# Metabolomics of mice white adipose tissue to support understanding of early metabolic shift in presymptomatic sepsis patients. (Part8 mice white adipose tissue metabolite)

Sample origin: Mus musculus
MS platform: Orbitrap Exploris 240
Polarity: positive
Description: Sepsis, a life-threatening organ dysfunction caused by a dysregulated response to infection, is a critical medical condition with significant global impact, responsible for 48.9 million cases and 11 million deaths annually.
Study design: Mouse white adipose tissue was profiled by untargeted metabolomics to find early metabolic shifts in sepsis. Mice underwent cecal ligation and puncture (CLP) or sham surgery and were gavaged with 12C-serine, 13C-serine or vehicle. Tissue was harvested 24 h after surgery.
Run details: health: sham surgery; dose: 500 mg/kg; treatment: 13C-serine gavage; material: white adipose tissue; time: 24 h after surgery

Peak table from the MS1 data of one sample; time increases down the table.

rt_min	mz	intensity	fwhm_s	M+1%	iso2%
5.75	641.350	1.2e5	3	127	-
5.76	256.850	9.4e5	3	46	-
5.76	373.281	4.2e5	3	18	-
5.76	380.193	3.6e5	3	-	-
5.76	558.325	3.6e5	3	-	-
5.76	300.202	3.0e5	3	-	-
5.76	361.713	1.9e5	3	-	-
5.76	456.293	1.7e5	3	-	-
5.76	283.175	1.7e5	3	-	-
5.76	800.060	1.5e5	3	-	-
5.76	799.860	1.5e5	4	-	-
5.76	264.873	1.4e5	36	-	-
5.76	345.250	1.3e5	3	-	-
5.76	615.283	1.1e5	3	78	-
5.77	494.265	8.1e5	4	51	-
5.77	281.150	6.1e5	3	12	-
5.77	505.256	4.2e5	3	49	-
5.77	346.223	3.1e5	3	-	-
5.77	293.191	1.8e5	3	-	-
5.77	799.660	1.4e5	3	-	-
5.77	359.241	1.2e5	4	-	-
5.77	263.889	1.1e5	34	-	-
5.78	528.995	3.6e5	3	87	-
5.78	360.213	2.3e5	3	-	-
5.78	401.287	1.9e5	2	-	-
5.78	104.963	1.9e5	153	-	-
5.78	279.134	1.2e5	9	-	-
5.78	332.182	1.1e5	5	-	-
5.78	664.785	1.1e5	4	112	-
5.80	243.134	1.1e6	3	10	-
5.80	242.150	8.9e5	3	13	-
5.80	202.107	7.3e5	3	-	-
5.80	90.055	4.3e5	3	-	-
5.80	261.145	3.8e5	4	-	-
5.80	282.143	2.9e5	3	-	-
5.80	399.208	2.8e5	3	56	-
5.80	184.097	2.6e5	3	-	-
5.80	423.224	2.2e5	3	-	-
5.80	499.984	2.1e5	3	80	-
5.80	258.074	1.9e5	3	-	-
5.80	288.192	1.9e5	5	-	-
5.80	395.229	1.1e5	2	-	-
5.80	393.225	1.1e5	4	-	-
5.81	598.308	5.1e5	3	62	-
5.81	591.300	4.9e5	3	70	-
5.81	269.159	4.1e5	5	12	-
5.81	401.240	3.2e5	3	-	-
5.81	485.251	2.4e5	3	-	-
5.81	688.309	2.3e5	3	-	-
5.81	309.156	1.9e5	3	-	-
5.81	476.290	1.5e5	3	-	-
5.81	259.105	1.5e5	3	-	-
5.81	352.187	1.5e5	3	-	-
5.81	265.196	1.3e5	3	-	-
5.81	115.075	1.3e5	5	-	-
5.81	424.224	1.2e5	3	-	-
5.82	379.198	7.5e5	3	22	-
5.82	517.275	6.3e5	3	57	-
5.82	179.070	5.3e5	3	-	-
5.82	384.115	3.5e5	3	-	-
5.82	136.076	1.9e5	5	-	-
5.82	344.182	1.4e5	2	-	-
5.82	542.337	1.3e5	3	93	-
5.82	149.961	1.1e5	50	-	-
5.83	265.122	5.8e5	3	-	-
5.83	206.139	4.8e5	4	9	-
5.83	234.178	3.3e5	3	-	-
5.83	193.138	3.0e5	3	-	-
5.83	467.348	2.4e5	2	-	-
5.83	582.564	1.4e5	3	-	-
5.83	526.262	1.2e5	3	-	-
5.84	189.123	8.3e5	3	-	-
5.84	569.084	8.2e5	3	-	-
5.84	568.834	7.7e5	3	81	-
5.84	196.170	6.5e5	3	-	-
5.84	758.109	5.1e5	3	111	-
5.84	569.585	2.6e5	3	-	-
5.84	143.118	2.5e5	3	-	-
5.84	404.193	2.3e5	3	-	-
5.84	441.332	1.6e5	3	-	-
5.84	582.313	1.3e5	3	-	-
5.85	247.129	4.9e5	3	-	-
5.85	254.094	1.9e5	3	-	-
5.85	283.161	1.8e5	3	-	-
5.85	300.155	1.4e5	3	-	-
5.85	504.266	1.4e5	3	-	-
5.85	540.965	1.2e5	3	-	-
5.85	181.072	1.2e5	3	-	-
5.86	132.102	9.9e5	3	-	-
5.86	115.039	5.4e5	3	-	-
5.86	225.121	5.3e5	3	-	-
5.86	568.809	5.1e5	3	52	-
5.86	157.133	3.4e5	3	-	-
5.86	345.213	2.8e5	3	-	-
5.86	501.272	2.6e5	3	-	-
5.86	373.256	2.1e5	3	-	-
5.86	320.164	2.1e5	3	-	-
5.86	416.287	1.7e5	3	-	-
5.86	185.128	1.6e5	3	-	-
5.86	379.542	1.2e5	3	-	-
5.87	401.287	3.6e5	3	-	-
5.87	87.044	1.7e5	5	-	-
5.87	274.176	1.2e5	7	-	-
5.87	624.304	1.1e5	4	62	-
5.87	580.974	1.0e5	3	-	-
5.89	235.111	3.6e5	3	-	-
5.89	389.701	3.1e5	3	42	-
5.89	145.086	2.6e5	3	-	-
5.89	255.132	2.2e5	4	-	-
5.89	502.298	2.1e5	3	-	-
5.89	483.265	2.0e5	2	-	-
5.89	436.782	1.9e5	3	-	-
5.89	252.109	1.5e5	5	-	-
5.89	400.225	1.5e5	3	-	-
5.89	436.743	1.4e5	3	-	-
5.89	215.139	1.2e5	3	-	-
5.90	659.823	2.9e5	4	63	-
5.90	306.145	2.8e5	3	-	-
5.90	556.345	2.8e5	3	-	-
5.90	329.206	2.0e5	3	-	-
5.90	312.192	1.9e5	3	-	-
5.90	362.759	1.9e5	3	-	-
5.90	609.643	1.9e5	3	79	-
5.90	499.251	1.8e5	3	-	-
5.90	554.760	1.7e5	2	-	-
5.90	447.210	1.4e5	2	-	-
5.90	739.656	1.2e5	3	-	-
5.91	364.720	3.2e5	3	36	-
5.91	393.213	3.1e5	3	-	-
5.91	135.102	2.9e5	3	-	-
5.91	117.091	2.4e5	3	-	-
5.91	157.083	1.6e5	3	-	-
5.91	792.048	1.2e5	3	-	-
5.91	331.198	1.2e5	3	-	-
5.91	660.209	1.1e5	3	91	-
5.92	281.099	7.5e5	3	-	-
5.92	270.155	3.9e5	3	-	-
5.92	269.159	3.7e5	3	-	-
5.92	501.754	2.3e5	3	-	-
5.92	407.265	2.3e5	3	-	-
5.92	292.201	2.2e5	2	-	-
5.92	595.302	1.9e5	3	64	-
5.92	792.249	1.8e5	3	-	-
5.92	660.376	1.6e5	3	-	-
5.92	174.149	1.6e5	3	-	-
5.92	127.075	1.5e5	5	-	-
5.92	235.118	1.1e5	4	-	-
5.92	792.450	1.1e5	3	-	-
5.93	258.170	5.7e5	3	-	-
5.93	422.240	3.0e5	3	-	-
5.93	308.197	1.8e5	3	-	-
5.93	300.200	1.4e5	3	-	-
5.93	544.255	1.3e5	3	-	-
5.93	375.767	1.3e5	3	-	-
5.93	623.323	1.0e5	3	-	-
5.94	113.060	8.1e5	4	-	-
5.94	85.065	7.7e5	3	-	-
5.94	276.181	7.2e5	3	-	-
5.94	242.666	5.0e5	3	26	-
5.94	293.191	4.7e5	3	-	-
5.94	569.791	4.5e5	3	62	-
5.94	264.188	3.2e5	3	-	-
5.94	159.102	3.2e5	4	-	-
5.94	345.145	2.9e5	3	-	-
5.94	279.198	2.7e5	3	-	-
5.94	585.375	2.5e5	3	-	-
5.94	444.275	2.2e5	3	-	-
5.94	490.767	1.9e5	2	-	-
5.94	262.201	1.3e5	4	-	-
5.94	103.039	1.2e5	3	-	-
5.94	484.324	1.2e5	3	-	-
5.95	393.225	8.0e5	3	20	-
5.95	344.211	5.6e5	3	35	-
5.95	313.122	4.8e5	4	18	-
5.95	755.077	4.5e5	3	132	-
5.95	566.811	3.7e5	3	-	-
5.95	566.560	2.9e5	3	100	-
5.95	440.256	2.7e5	3	-	-
5.95	388.219	2.5e5	3	-	-
5.95	379.724	2.3e5	3	-	-
5.95	527.288	2.3e5	3	-	-
5.95	95.060	2.0e5	6	-	-
5.95	278.117	1.5e5	3	-	-
5.95	519.268	1.4e5	3	88	-
5.95	253.152	1.4e5	3	-	-
5.96	288.192	1.1e6	3	13	-
5.96	526.361	7.3e5	3	75	-
5.96	351.243	6.9e5	4	-	-
5.96	199.144	4.0e5	3	-	-
5.96	310.174	3.8e5	3	-	-
5.96	344.228	3.0e5	3	-	-
5.96	373.281	2.2e5	3	-	-
5.96	436.217	1.6e5	3	-	-
5.96	663.143	1.6e5	3	-	-
5.96	662.892	1.4e5	3	-	-
5.96	801.453	1.3e5	3	-	-
5.96	354.687	1.3e5	3	-	-
5.96	530.716	1.2e5	3	-	-
5.98	201.110	3.8e5	3	-	-
5.98	361.198	3.6e5	3	-	-
5.98	159.065	2.5e5	3	-	-
5.98	163.977	2.5e5	136	-	-
5.98	717.877	1.9e5	4	49	-
5.98	427.205	1.8e5	3	-	-
5.98	416.214	1.7e5	3	-	-
5.98	549.269	1.5e5	3	-	-
5.98	717.624	1.4e5	3	124	-
5.99	165.112	3.9e5	3	-	-
5.99	831.421	3.3e5	4	44	-
5.99	336.203	2.8e5	3	-	-
5.99	473.572	2.1e5	3	88	-
5.99	283.126	2.1e5	3	-	-
5.99	572.339	1.9e5	4	-	-
5.99	103.075	1.8e5	3	-	-
5.99	709.855	1.7e5	4	65	-
5.99	648.831	1.6e5	3	-	-
5.99	183.149	1.5e5	3	-	-
5.99	296.158	1.5e5	5	-	-
5.99	360.214	1.4e5	5	-	-
5.99	482.270	1.4e5	3	71	-
5.99	197.128	1.3e5	3	-	-
5.99	853.402	1.1e5	3	-	-
5.99	185.128	1.1e5	2	-	-
6.00	580.620	6.0e5	3	100	-
6.00	225.121	5.9e5	3	-	-
6.00	766.456	3.1e5	3	-	-
6.00	503.830	3.1e5	3	-	-
6.00	787.789	2.9e5	3	-	-
6.00	643.360	2.6e5	3	61	-
6.00	766.600	2.4e5	3	-	-
6.00	670.898	2.2e5	3	-	-
6.00	491.260	2.2e5	3	-	-
6.00	658.675	2.0e5	3	-	-
6.00	670.649	1.8e5	3	71	-
6.00	787.622	1.5e5	3	151	-
6.00	766.886	1.4e5	3	-	-
6.00	788.124	1.3e5	3	-	-
6.00	671.026	1.3e5	3	-	-
6.00	401.287	1.0e5	4	-	-
6.01	261.131	1.1e6	3	-	-
6.01	89.060	1.0e6	3	-	-
6.01	233.149	5.6e5	3	-	-
6.01	462.238	5.6e5	3	-	-
6.01	177.112	5.6e5	3	-	-
6.01	476.624	4.0e5	3	84	-
6.01	670.774	3.0e5	3	-	-
6.01	269.096	2.9e5	3	-	-
6.01	494.793	2.1e5	3	-	-
6.01	766.741	2.1e5	3	-	-
6.01	834.072	1.8e5	3	-	-
6.01	692.683	1.7e5	3	-	-
6.01	576.020	1.7e5	3	-	-
6.01	277.105	1.6e5	3	-	-
6.01	824.072	1.6e5	4	-	-
6.01	306.148	1.5e5	3	-	-
6.01	501.303	1.4e5	3	-	-
6.01	824.473	1.4e5	3	-	-
6.01	458.751	1.3e5	3	-	-
6.01	824.272	1.3e5	3	-	-
6.02	523.805	7.7e5	2	70	-
6.02	178.134	4.2e5	3	-	-
6.02	267.134	4.1e5	3	-	-
6.02	362.759	4.1e5	3	-	-
6.02	538.810	3.9e5	3	53	-
6.02	714.433	2.9e5	3	71	-
6.02	685.615	2.6e5	3	-	-
6.02	826.666	1.7e5	2	-	-
6.02	685.365	1.5e5	3	-	-
6.02	689.221	1.5e5	3	-	-
6.02	201.123	1.4e5	5	-	-
6.02	359.229	1.4e5	3	-	-
6.02	186.112	1.2e5	3	-	-
6.03	302.207	6.3e5	4	18	-
6.03	351.578	4.7e5	4	39	-
6.03	227.575	3.2e5	3	-	-
6.03	575.817	2.9e5	3	-	-
6.03	375.767	2.5e5	3	-	-
6.03	617.000	2.3e5	3	-	-
6.03	402.212	2.2e5	3	-	-
6.03	213.160	2.1e5	5	-	-
6.03	490.269	2.0e5	3	-	-
6.03	517.946	1.9e5	3	125	-
6.03	648.688	1.9e5	3	128	-
6.03	324.190	1.8e5	3	-	-
6.03	304.187	1.4e5	3	-	-
6.04	423.259	5.2e5	3	59	-
6.04	157.085	4.1e5	5	-	-
6.04	636.891	1.9e5	3	-	-
6.04	373.245	1.8e5	3	-	-
6.04	139.075	1.5e5	3	-	-
6.04	553.801	1.3e5	3	76	-
6.04	728.431	1.3e5	3	-	-
6.04	436.709	1.0e5	3	-	-
6.05	274.176	5.4e5	3	-	-
6.05	292.133	3.7e5	3	-	-
6.05	313.186	3.7e5	4	-	-
6.05	632.684	3.1e5	2	-	-
6.05	257.093	2.0e5	3	-	-
6.05	245.101	1.8e5	4	-	-
6.05	104.053	1.8e5	3	-	-
6.05	330.212	1.4e5	5	-	-
6.05	208.133	1.2e5	7	-	-
6.05	375.188	1.2e5	3	-	-
6.05	332.182	1.1e5	3	-	-
6.06	771.154	3.3e5	3	-	-
6.06	771.404	3.1e5	3	-	-
6.06	292.201	2.9e5	3	-	-
6.06	282.120	2.1e5	3	-	-
6.06	570.349	2.0e5	3	-	-
6.06	453.259	1.7e5	3	-	-
6.06	770.904	1.7e5	3	-	-
6.06	430.303	1.6e5	3	-	-
6.06	771.655	1.5e5	3	-	-
6.06	620.304	1.3e5	4	-	-
6.06	693.014	1.2e5	4	-	-
6.07	404.920	8.1e5	3	57	-
6.07	705.847	5.6e5	2	75	-
6.07	822.736	4.9e5	3	133	-
6.07	117.091	3.8e5	6	-	-
6.07	617.554	3.5e5	3	-	-
6.07	470.900	3.4e5	2	-	-
6.07	356.211	3.2e5	3	-	-
6.07	617.303	2.9e5	3	-	-
6.07	350.174	2.2e5	3	-	-
6.07	643.341	2.2e5	3	-	-
6.07	432.732	1.7e5	3	-	-
6.07	657.340	1.5e5	3	-	-
6.07	152.128	1.3e5	5	-	-
6.09	302.219	9.8e5	3	-	-
6.09	135.102	4.9e5	6	-	-
6.09	434.780	4.2e5	3	-	-
6.09	552.504	2.6e5	3	-	-
6.09	690.128	2.6e5	3	126	-
6.09	648.012	2.3e5	3	-	-
6.09	563.665	1.9e5	3	-	-
6.09	371.229	1.9e5	3	-	-
6.09	679.357	1.6e5	3	-	-
6.10	571.286	9.6e5	3	66	-
6.10	407.265	5.4e5	3	-	-
6.10	377.186	4.0e5	3	-	-
6.10	430.266	3.6e5	3	-	-
6.10	350.217	3.2e5	3	-	-
6.10	386.719	2.8e5	3	-	-
6.10	322.690	2.5e5	3	-	-
6.10	714.680	2.5e5	3	-	-
6.10	328.160	2.3e5	3	-	-
6.10	715.350	2.0e5	5	-	-
6.10	524.274	1.6e5	3	-	-
6.11	294.145	1.2e6	3	-	-
6.11	690.380	8.1e5	4	73	-
6.11	594.843	6.2e5	3	-	-
6.11	609.848	4.4e5	3	59	-
6.11	740.296	3.9e5	3	-	-
6.11	740.438	3.8e5	3	-	-
6.11	740.582	2.9e5	3	-	-
6.11	863.510	2.8e5	3	-	-
6.11	740.725	2.4e5	3	-	-
6.11	740.152	2.4e5	3	-	-
6.11	863.342	2.3e5	3	122	-
6.11	332.218	2.3e5	3	-	-
6.11	863.844	2.2e5	3	-	-
6.11	647.884	1.6e5	3	-	-
6.11	740.011	1.3e5	4	-	-
6.11	389.203	1.3e5	3	-	-
6.11	686.349	1.1e5	5	-	-
6.12	715.641	4.2e5	3	-	-
6.12	497.277	4.1e5	3	59	-
6.12	113.096	3.2e5	5	-	-
6.12	451.266	2.8e5	3	-	-
6.12	715.391	2.7e5	3	45	-
6.12	276.181	2.5e5	3	-	-
6.12	697.881	2.5e5	3	-	-
6.12	572.914	1.6e5	3	-	-
6.12	219.123	1.4e5	4	-	-
6.12	336.568	1.1e5	3	-	-
6.12	779.113	1.1e5	3	-	-
6.12	740.868	1.0e5	3	-	-
6.13	601.330	1.0e6	3	60	-
6.13	223.108	6.4e5	3	-	-
6.13	225.121	6.2e5	5	-	-
6.13	234.079	3.8e5	3	-	-
6.13	714.853	2.9e5	3	-	-
6.13	222.149	2.8e5	3	-	-
6.13	158.118	2.7e5	5	-	-
6.13	502.289	2.4e5	3	-	-
6.13	290.171	2.2e5	3	-	-
6.13	667.951	2.2e5	6	39	-
6.13	348.177	2.0e5	5	-	-
6.13	619.373	2.0e5	3	68	-
6.13	99.044	1.9e5	4	-	-
6.13	95.085	1.6e5	9	-	-
6.13	570.305	1.6e5	3	-	-
6.13	733.400	1.6e5	3	-	-
6.13	733.650	1.4e5	4	-	-
6.13	177.112	1.2e5	3	-	-
6.13	892.315	1.1e5	3	-	-
6.14	276.134	5.3e5	4	-	-
6.14	235.111	5.3e5	3	-	-
6.14	445.636	4.8e5	7	66	-
6.14	656.377	4.4e5	2	-	-
